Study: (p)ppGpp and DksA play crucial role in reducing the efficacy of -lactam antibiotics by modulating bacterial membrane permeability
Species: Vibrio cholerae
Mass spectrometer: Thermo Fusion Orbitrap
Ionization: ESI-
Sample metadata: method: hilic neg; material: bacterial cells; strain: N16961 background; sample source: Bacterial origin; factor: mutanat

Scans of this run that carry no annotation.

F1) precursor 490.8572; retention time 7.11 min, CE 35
top (above 50% of base peak): 59.0135,156.9905
high (15-50%): 294.9028
mid (4-15%): 141.0165
low (below 4%): 275.7311,196.9258,294.0315,57.0164,70.0648

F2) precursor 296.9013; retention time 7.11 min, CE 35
top (above 50% of base peak): 59.0135
mid (4-15%): 142.9745
low (below 4%): 156.9907,274.2863,149.9822

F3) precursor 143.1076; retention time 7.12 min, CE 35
top (above 50% of base peak): 59.0135
low (below 4%): 143.1073

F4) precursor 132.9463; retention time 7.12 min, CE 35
top (above 50% of base peak): 59.0135
mid (4-15%): 131.1748,122.9649,62.0454

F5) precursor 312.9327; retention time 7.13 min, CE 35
top (above 50% of base peak): 59.0135
mid (4-15%): 156.9901,253.2169
low (below 4%): 53.9603

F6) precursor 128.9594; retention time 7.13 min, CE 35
top (above 50% of base peak): 99.1369,59.0134,63.0860,53.3327,66.1342,54.6086,58.2239

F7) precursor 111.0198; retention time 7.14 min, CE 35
top (above 50% of base peak): 111.0195,50.0056,51.9426
high (15-50%): 103.1280

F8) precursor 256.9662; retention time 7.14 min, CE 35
top (above 50% of base peak): 59.0135
low (below 4%): 61.0178,156.9902,158.9886

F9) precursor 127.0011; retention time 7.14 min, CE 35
top (above 50% of base peak): 59.0135
mid (4-15%): 109.3651,75.3826,99.7269,83.0616,71.8407

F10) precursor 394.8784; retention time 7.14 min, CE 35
top (above 50% of base peak): 59.0135
high (15-50%): 156.9904
mid (4-15%): 142.9747
low (below 4%): 158.9882,252.8922,138.8784,278.9541,173.8046,74.9895,254.7119,65.9048,278.9731

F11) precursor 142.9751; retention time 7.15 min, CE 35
top (above 50% of base peak): 59.0135

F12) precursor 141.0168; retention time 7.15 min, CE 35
top (above 50% of base peak): 59.0135

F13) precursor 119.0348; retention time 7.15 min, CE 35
top (above 50% of base peak): 59.0135

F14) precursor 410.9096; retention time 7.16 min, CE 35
top (above 50% of base peak): 59.0135,156.9904
high (15-50%): 158.9884
mid (4-15%): 113.8850,372.3494,260.1830,117.9878

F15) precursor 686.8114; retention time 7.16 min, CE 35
top (above 50% of base peak): 392.8793,156.9904,59.0135
high (15-50%): 294.9021
mid (4-15%): 490.8549,532.3280,350.6776,87.0900,85.9703,219.7908,213.8017,182.8227,56.9936,163.0556
low (below 4%): 148.1887

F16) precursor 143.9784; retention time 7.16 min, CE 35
top (above 50% of base peak): 59.0135
high (15-50%): 60.0168

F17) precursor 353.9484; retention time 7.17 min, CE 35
top (above 50% of base peak): 59.0135
high (15-50%): 156.9904
mid (4-15%): 60.0168,114.9799
low (below 4%): 157.9937,158.9884

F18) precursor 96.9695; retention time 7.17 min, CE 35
top (above 50% of base peak): 78.9587
mid (4-15%): 96.9692
low (below 4%): 75.4362,54.6795,60.2884,74.1533,51.2808

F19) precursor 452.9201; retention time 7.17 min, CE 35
top (above 50% of base peak): 156.9904,59.0135
mid (4-15%): 114.9798,158.9884

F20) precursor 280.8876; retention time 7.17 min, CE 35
top (above 50% of base peak): 59.0135
mid (4-15%): 142.9749,206.8078,184.1902

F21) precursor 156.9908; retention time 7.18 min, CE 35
top (above 50% of base peak): 59.0135

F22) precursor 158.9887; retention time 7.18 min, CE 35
top (above 50% of base peak): 59.0135
mid (4-15%): 61.0177
low (below 4%): 60.0168

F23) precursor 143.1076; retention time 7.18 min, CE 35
top (above 50% of base peak): 59.0135
low (below 4%): 143.1072

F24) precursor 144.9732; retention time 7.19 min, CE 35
top (above 50% of base peak): 59.0135
mid (4-15%): 61.0176
low (below 4%): 60.0168,64.0536,79.8714,106.9777

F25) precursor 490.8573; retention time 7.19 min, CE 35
top (above 50% of base peak): 59.0135,156.9904
high (15-50%): 294.9023
mid (4-15%): 141.0165,147.9798,192.8520,130.8277

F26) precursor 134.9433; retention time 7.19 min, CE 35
top (above 50% of base peak): 59.0135
high (15-50%): 86.6423,103.3544,131.1462,58.5943,94.4801

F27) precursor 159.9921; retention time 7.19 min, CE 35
top (above 50% of base peak): 59.0135
high (15-50%): 60.0168,61.9880
mid (4-15%): 61.0176
low (below 4%): 62.0210,143.1094

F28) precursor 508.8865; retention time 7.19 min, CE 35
top (above 50% of base peak): 59.0134,156.9904,248.8627
high (15-50%): 80.0531,54.8975,361.1220,494.2567

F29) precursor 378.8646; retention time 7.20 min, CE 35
top (above 50% of base peak): 59.0135
high (15-50%): 141.0166,236.9179,142.9746
mid (4-15%): 274.8811,156.9903,166.1333,180.0724

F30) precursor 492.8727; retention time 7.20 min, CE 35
top (above 50% of base peak): 59.0135,156.9903
high (15-50%): 294.9030
mid (4-15%): 350.8678,252.8930,457.8189,142.9747,51.0614,153.0292,131.0643,347.3663,269.9741,300.7570,80.9511

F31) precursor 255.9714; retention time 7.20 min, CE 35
top (above 50% of base peak): 59.0135
high (15-50%): 60.0168
low (below 4%): 156.9901

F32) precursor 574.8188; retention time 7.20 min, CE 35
top (above 50% of base peak): 59.0135,141.0162
high (15-50%): 334.8958,278.9288,76.8709,236.9180,149.9992,149.9785,156.9902,477.0190,515.1592,338.1316,99.0796,150.0091,140.9693

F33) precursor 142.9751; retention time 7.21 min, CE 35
top (above 50% of base peak): 59.0135
low (below 4%): 61.0178,60.0168

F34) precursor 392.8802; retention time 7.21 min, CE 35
top (above 50% of base peak): 59.0135
high (15-50%): 141.0165,156.9906
mid (4-15%): 287.2692,307.3268,159.8582,156.0027,53.0319

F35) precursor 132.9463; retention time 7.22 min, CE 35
top (above 50% of base peak): 59.0135
high (15-50%): 115.0030,71.0133
mid (4-15%): 118.0266

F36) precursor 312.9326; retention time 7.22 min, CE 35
top (above 50% of base peak): 59.0134,253.2169
high (15-50%): 116.9719,263.2593,107.0069,53.0681,273.3145,263.9699

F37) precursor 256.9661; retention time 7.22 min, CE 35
top (above 50% of base peak): 59.0135
mid (4-15%): 156.9902
low (below 4%): 61.0175,114.9797,168.8889,141.8753,132.0007,245.9662,83.0073,67.8890

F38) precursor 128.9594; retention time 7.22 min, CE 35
top (above 50% of base peak): 60.0167,59.0135,74.8775,124.9992,53.9236

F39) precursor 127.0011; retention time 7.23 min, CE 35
top (above 50% of base peak): 59.0135

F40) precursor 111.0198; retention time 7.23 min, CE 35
top (above 50% of base peak): 111.0196,65.7903,59.8446,89.8214,100.2874
high (15-50%): 61.2926,60.5046,62.8099,69.5375,60.8409
